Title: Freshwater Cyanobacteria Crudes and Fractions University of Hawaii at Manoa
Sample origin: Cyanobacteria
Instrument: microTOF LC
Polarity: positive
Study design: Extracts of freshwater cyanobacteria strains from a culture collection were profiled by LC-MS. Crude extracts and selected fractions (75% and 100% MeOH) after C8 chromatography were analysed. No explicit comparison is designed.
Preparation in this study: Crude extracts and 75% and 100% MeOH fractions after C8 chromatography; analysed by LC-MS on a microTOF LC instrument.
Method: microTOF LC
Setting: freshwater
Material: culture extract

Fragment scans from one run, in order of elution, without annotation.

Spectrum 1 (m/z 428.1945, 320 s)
m/z: 228.0619; 266.1422; 275.1470; 293.0482; 321.1350; 338.1628; 347.1667; 347.6721; 356.6725; 428.1911
Relative: 152; 344; 203; 179; 114; 130; 1000; 388; 123; 280

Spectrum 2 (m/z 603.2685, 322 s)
m/z: 377.2614; 378.2653; 431.8559; 451.1609; 456.4246; 460.4509; 491.4593; 515.2411; 601.2451; 603.2727
Relative: 1000; 523; 238; 279; 227; 273; 256; 227; 320; 512

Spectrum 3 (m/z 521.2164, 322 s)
m/z: 210.9610; 313.8770; 383.2211; 391.7915; 408.4821; 447.1809; 448.1739; 464.9622; 465.1906; 519.3343
Relative: 276; 218; 247; 218; 212; 1000; 477; 224; 359; 276

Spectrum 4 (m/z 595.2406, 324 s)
m/z: 282.9753; 284.9852; 300.9858; 313.2030; 331.2102; 331.9047; 375.0219; 435.6985; 592.3646; 595.2396
Relative: 518; 175; 183; 187; 416; 171; 288; 269; 241; 1000

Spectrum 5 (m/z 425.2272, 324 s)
m/z: 263.1654; 281.8302; 291.8487; 303.1510; 311.3073; 331.2023; 338.8976; 358.8267; 371.6668; 425.2277
Relative: 174; 174; 184; 195; 189; 200; 205; 205; 195; 1000

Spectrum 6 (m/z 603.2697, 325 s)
m/z: 270.9824; 280.9533; 373.8227; 377.2623; 425.4813; 435.2006; 435.7033; 437.1310; 601.2595; 603.2665
Relative: 119; 65; 56; 308; 56; 72; 139; 56; 1000; 273

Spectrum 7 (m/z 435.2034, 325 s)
m/z: 266.1489; 270.0652; 275.0427; 293.0514; 307.0871; 313.2032; 331.2126; 347.6716; 426.1979; 435.2012
Relative: 74; 372; 77; 185; 90; 85; 63; 88; 69; 1000

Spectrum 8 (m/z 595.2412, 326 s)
m/z: 264.9660; 282.9810; 284.9773; 295.1966; 300.9884; 313.2076; 331.2120; 369.2264; 387.2268; 595.2423
Relative: 131; 171; 55; 95; 144; 57; 89; 55; 79; 1000

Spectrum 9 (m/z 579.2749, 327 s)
m/z: 263.2313; 291.1602; 309.1708; 327.1827; 329.1793; 341.0452; 353.2618; 354.2637; 481.3092; 579.2744
Relative: 64; 158; 340; 127; 49; 51; 1000; 265; 60; 217

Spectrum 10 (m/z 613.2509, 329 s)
m/z: 268.0586; 282.9753; 357.0023; 423.1047; 469.1640; 535.2256; 595.2380; 596.2342; 597.2537; 613.2569
Relative: 140; 253; 253; 143; 146; 162; 1000; 143; 169; 380

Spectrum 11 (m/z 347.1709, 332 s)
m/z: 147.0253; 228.0582; 265.8817; 266.1416; 275.1391; 293.0553; 301.8427; 303.1506; 317.1696; 347.1700
Relative: 194; 272; 251; 393; 204; 293; 215; 1000; 345; 387

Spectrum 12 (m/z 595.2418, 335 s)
m/z: 240.9733; 264.9658; 282.9806; 295.1882; 300.9901; 313.2010; 331.2136; 357.0152; 375.0190; 595.2405
Relative: 50; 172; 124; 46; 118; 106; 107; 46; 76; 1000

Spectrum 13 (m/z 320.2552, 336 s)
m/z: 172.8588; 190.8455; 216.0841; 216.8813; 273.1232; 281.8944; 309.0396; 317.3196; 318.1378; 320.2541
Relative: 136; 189; 183; 195; 154; 213; 172; 142; 142; 1000

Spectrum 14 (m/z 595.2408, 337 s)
m/z: 246.9583; 264.9688; 282.9800; 295.1869; 300.9903; 313.2027; 331.2143; 535.2174; 577.2372; 595.2391
Relative: 48; 157; 179; 58; 180; 94; 77; 54; 48; 1000

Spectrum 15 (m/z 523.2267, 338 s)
m/z: 196.0766; 313.2675; 333.1485; 379.0894; 431.1833; 449.2029; 477.2100; 480.1771; 486.2010; 523.2248
Relative: 317; 489; 417; 331; 432; 547; 374; 439; 367; 1000

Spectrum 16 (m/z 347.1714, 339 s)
m/z: 219.0441; 228.0527; 233.0265; 266.1458; 293.0510; 294.0533; 311.0627; 313.1990; 331.2117; 347.1732
Relative: 287; 147; 126; 388; 1000; 127; 978; 236; 420; 705

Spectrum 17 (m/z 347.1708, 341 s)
m/z: 219.0480; 228.0538; 266.1402; 276.1552; 293.0487; 294.0526; 299.0989; 311.0644; 313.1981; 343.1696
Relative: 312; 260; 635; 385; 928; 231; 380; 1000; 361; 711

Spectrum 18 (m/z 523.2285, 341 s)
m/z: 228.9790; 431.6858; 432.1825; 440.1835; 449.1927; 450.1923; 467.2108; 468.2064; 477.2065; 523.2316
Relative: 275; 346; 257; 307; 829; 254; 500; 386; 229; 1000

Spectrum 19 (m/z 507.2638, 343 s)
m/z: 252.9157; 269.0338; 313.2716; 314.2761; 351.1403; 415.2150; 419.1726; 439.0122; 489.2516; 507.2672
Relative: 93; 128; 517; 173; 81; 115; 117; 81; 93; 1000

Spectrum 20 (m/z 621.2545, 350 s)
m/z: 228.9758; 287.9478; 300.9814; 393.9652; 475.9843; 477.9829; 523.2272; 540.0025; 558.0038; 621.2572
Relative: 188; 165; 194; 221; 233; 338; 201; 887; 332; 1000

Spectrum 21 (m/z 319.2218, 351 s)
m/z: 233.0272; 244.2625; 257.1813; 260.9159; 262.0910; 296.9080; 300.1838; 301.1951; 304.9072; 319.2187
Relative: 307; 386; 416; 396; 347; 436; 376; 327; 327; 1000

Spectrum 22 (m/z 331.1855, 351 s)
m/z: 184.9301; 205.0861; 223.9221; 234.8407; 235.0361; 271.1568; 282.8907; 290.1476; 310.8239; 331.1841
Relative: 84; 98; 77; 77; 89; 98; 79; 129; 77; 1000

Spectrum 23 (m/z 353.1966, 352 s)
m/z: 150.9625; 229.9140; 281.1030; 294.9059; 301.1025; 310.1388; 311.8925; 313.1998; 333.1555; 335.1868
Relative: 224; 200; 358; 212; 218; 212; 327; 236; 412; 1000

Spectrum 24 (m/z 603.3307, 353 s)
m/z: 310.1500; 319.2016; 343.1772; 351.9052; 379.2814; 380.2787; 441.2820; 442.2785; 554.6291; 603.3295
Relative: 99; 119; 86; 92; 149; 97; 659; 365; 112; 1000

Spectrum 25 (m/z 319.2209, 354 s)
m/z: 223.9221; 256.1737; 257.1722; 272.2020; 273.2049; 285.1615; 299.1716; 300.1921; 301.1916; 317.1721
Relative: 102; 166; 306; 324; 157; 102; 114; 1000; 189; 117

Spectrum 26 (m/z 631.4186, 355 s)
m/z: 213.0366; 317.1740; 318.1830; 335.1851; 336.1906; 353.1967; 354.1917; 371.2153; 376.2030; 595.3923
Relative: 47; 324; 70; 1000; 247; 661; 156; 54; 61; 46

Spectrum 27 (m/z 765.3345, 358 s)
m/z: 264.9617; 282.9742; 313.2652; 509.0931; 527.1038; 539.3250; 577.2305; 595.2437; 708.4456; 765.3362
Relative: 132; 154; 89; 125; 125; 81; 281; 121; 73; 1000

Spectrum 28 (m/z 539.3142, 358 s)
m/z: 278.1529; 280.0813; 292.0338; 352.9463; 403.6907; 405.1649; 495.2256; 507.5722; 537.3299; 539.3140
Relative: 45; 19; 19; 18; 18; 27; 21; 20; 339; 1000

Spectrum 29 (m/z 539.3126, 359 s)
m/z: 256.9666; 286.9363; 292.1101; 348.9458; 359.0804; 363.2841; 424.4695; 462.4365; 537.3348; 539.3171
Relative: 45; 44; 47; 43; 47; 45; 44; 46; 384; 1000

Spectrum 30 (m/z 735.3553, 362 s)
m/z: 271.1148; 313.2675; 509.3370; 510.3445; 561.3718; 572.6377; 577.2258; 579.3692; 686.7981; 735.3580
Relative: 461; 1000; 759; 404; 333; 291; 298; 319; 298; 433
